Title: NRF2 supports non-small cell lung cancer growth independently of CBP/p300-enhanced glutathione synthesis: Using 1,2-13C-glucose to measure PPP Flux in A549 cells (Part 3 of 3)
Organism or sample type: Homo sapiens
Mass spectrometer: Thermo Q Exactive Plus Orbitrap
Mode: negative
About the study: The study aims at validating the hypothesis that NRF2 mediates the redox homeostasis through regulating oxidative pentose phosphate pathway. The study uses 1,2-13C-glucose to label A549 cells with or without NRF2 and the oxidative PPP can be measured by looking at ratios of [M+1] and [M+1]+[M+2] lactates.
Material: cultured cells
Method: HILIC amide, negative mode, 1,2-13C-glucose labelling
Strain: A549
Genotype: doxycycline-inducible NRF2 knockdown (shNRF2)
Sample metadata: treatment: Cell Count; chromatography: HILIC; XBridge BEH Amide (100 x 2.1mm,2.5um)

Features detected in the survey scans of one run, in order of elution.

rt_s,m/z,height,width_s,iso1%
265,305.047,7.4e5,3,-
265,812.052,4.9e5,2,-
265,79.450,1.1e6,3,-
265,126.995,7.0e5,9,-
266,124.000,4.5e6,2,-
266,184.058,2.5e6,2,-
266,222.912,9.6e5,5,-
266,155.001,5.9e5,7,-
266,348.065,1.1e6,2,-
266,155.032,5.5e5,7,-
266,102.055,1.9e6,3,-
266,430.068,1.4e6,2,-
266,512.071,8.3e5,3,-
266,554.040,7.1e5,15,-
266,126.954,6.8e5,6,-
266,444.985,6.0e5,4,-
266,442.002,4.8e5,4,-
267,386.780,1.1e6,6,-
267,362.982,7.5e5,4,-
267,266.062,7.1e5,2,-
267,469.057,8.4e5,2,-
267,76.256,8.1e5,20,-
267,61.338,7.8e5,8,-
267,468.701,7.6e5,7,-
267,594.075,6.1e5,2,-
267,68.781,5.6e5,2,-
267,117.258,5.1e5,20,-
267,550.615,4.0e5,4,-
267,61.227,5.3e6,10,-
267,79.450,1.1e6,3,-
267,636.043,6.1e5,11,-
267,127.047,5.2e5,4,-
267,181.009,4.2e5,2,-
268,164.038,6.0e5,2,-
268,89.042,3.5e5,2,-
268,626.115,1.3e6,2,-
268,708.118,6.5e5,2,-
268,454.997,5.1e5,6,-
268,154.098,4.4e5,2,-
269,462.109,3.0e6,3,-
269,284.087,9.4e5,2,-
269,246.042,9.1e5,3,-
269,366.089,5.9e5,2,-
269,316.117,5.3e5,2,-
269,442.032,2.6e6,1,21
269,544.112,1.7e6,2,-
269,524.035,1.4e6,2,-
269,637.081,1.1e6,2,-
269,196.022,9.5e5,2,-
269,127.050,9.0e5,2,-
269,688.042,6.5e5,2,-
269,258.050,5.7e5,1,-
269,264.010,5.0e5,2,-
269,278.026,3.9e6,2,13
269,360.029,2.9e6,2,16
269,256.044,1.5e6,2,-
269,309.068,4.0e6,3,-
269,391.072,3.9e6,3,16
269,473.074,2.7e6,3,14
269,555.077,1.8e6,3,31
269,606.039,1.4e6,2,-
269,223.008,9.5e5,12,-
269,143.023,7.8e5,16,-
269,127.046,6.9e5,5,-
269,719.084,6.4e5,2,-
269,165.040,4.7e5,6,-
269,313.113,4.2e5,1,-
269,413.053,3.8e5,2,-
270,141.025,1.9e6,23,-
270,116.971,1.2e6,7,-
270,158.938,4.5e5,10,-
270,124.000,5.2e6,12,-
270,128.034,4.4e5,2,-
270,551.454,3.9e5,4,-
270,305.196,1.3e6,7,-
270,141.028,1.1e6,2,-
270,387.274,1.0e6,7,-
270,223.128,6.7e5,8,-
270,127.005,5.9e5,2,-
270,469.359,5.2e5,8,-
270,156.990,5.0e5,4,-
270,283.264,5.6e5,11,-
270,70.450,3.7e5,4,-
271,144.024,4.4e5,8,-
271,95.980,4.8e5,4,-
271,336.029,6.0e5,2,-
271,181.009,4.4e5,3,-
272,231.060,1.2e6,2,-
272,268.041,3.8e6,3,21
272,445.043,1.3e6,3,-
272,199.033,2.3e6,3,-
272,172.022,1.8e6,2,-
272,399.038,9.6e5,3,-
272,281.037,9.1e5,3,-
272,422.062,7.8e5,2,-
272,318.077,6.2e5,2,-
272,179.037,5.1e5,7,-
272,340.059,3.6e5,2,-
272,541.061,5.1e6,4,-
272,623.065,3.8e6,2,-
